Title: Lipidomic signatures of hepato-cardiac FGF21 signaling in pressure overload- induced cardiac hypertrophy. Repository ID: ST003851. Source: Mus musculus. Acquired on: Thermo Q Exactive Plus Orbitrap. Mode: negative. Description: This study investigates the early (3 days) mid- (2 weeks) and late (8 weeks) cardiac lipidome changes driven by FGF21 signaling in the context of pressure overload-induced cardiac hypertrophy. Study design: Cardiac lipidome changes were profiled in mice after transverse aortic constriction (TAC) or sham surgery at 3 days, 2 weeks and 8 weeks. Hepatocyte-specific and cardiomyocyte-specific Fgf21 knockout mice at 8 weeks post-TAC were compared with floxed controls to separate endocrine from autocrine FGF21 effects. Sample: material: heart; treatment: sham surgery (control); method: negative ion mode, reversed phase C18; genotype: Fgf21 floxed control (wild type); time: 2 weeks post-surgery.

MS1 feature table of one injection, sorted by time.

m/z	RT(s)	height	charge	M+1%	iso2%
367.0039	537	8.2e4	-	-	-
481.0301	537	6.8e4	-	-	-
253.0104	537	6.4e4	-	-	-
209.0036	538	1.2e5	-	-	-
204.9886	538	8.8e4	-	-	-
277.0107	538	7.3e4	-	-	-
635.0541	538	6.4e4	-	-	-
952.5080	539	2.3e5	-	-	-
872.5648	539	1.9e5	1	47	-
218.9880	539	1.4e5	-	-	-
437.0233	539	1.1e5	-	-	-
1458.0917	539	1.1e5	1	110	55
821.5669	539	9.2e4	-	-	-
459.0278	539	8.0e4	-	-	-
955.5090	539	8.8e4	-	-	-
255.0261	539	7.5e4	-	-	-
675.0472	539	6.9e4	-	-	-
320.9984	539	6.6e4	-	-	-
505.0119	539	6.5e4	-	-	-
739.0603	539	6.4e4	-	-	-
273.0169	540	1.5e5	-	-	-
154.9913	540	7.7e4	-	-	-
808.5885	541	1.8e5	-	-	-
351.0091	541	1.2e5	-	-	-
846.4446	541	1.0e5	-	-	-
212.9970	541	8.2e4	-	-	-
249.0155	541	6.4e4	-	-	-
377.0250	541	6.3e4	-	-	-
816.5560	541	6.2e4	-	-	-
319.0391	541	6.2e4	-	-	-
324.9928	541	6.1e4	-	-	-
834.5668	541	2.5e5	-	-	-
798.4404	541	2.0e5	1	55	-
340.8600	541	1.2e5	-	-	-
423.0084	541	8.9e4	-	-	-
461.0436	541	6.5e4	-	-	-
453.0183	542	7.8e4	-	-	-
826.5617	542	7.0e4	-	-	-
221.0036	542	6.4e4	-	-	-
313.0122	542	6.3e4	-	-	-
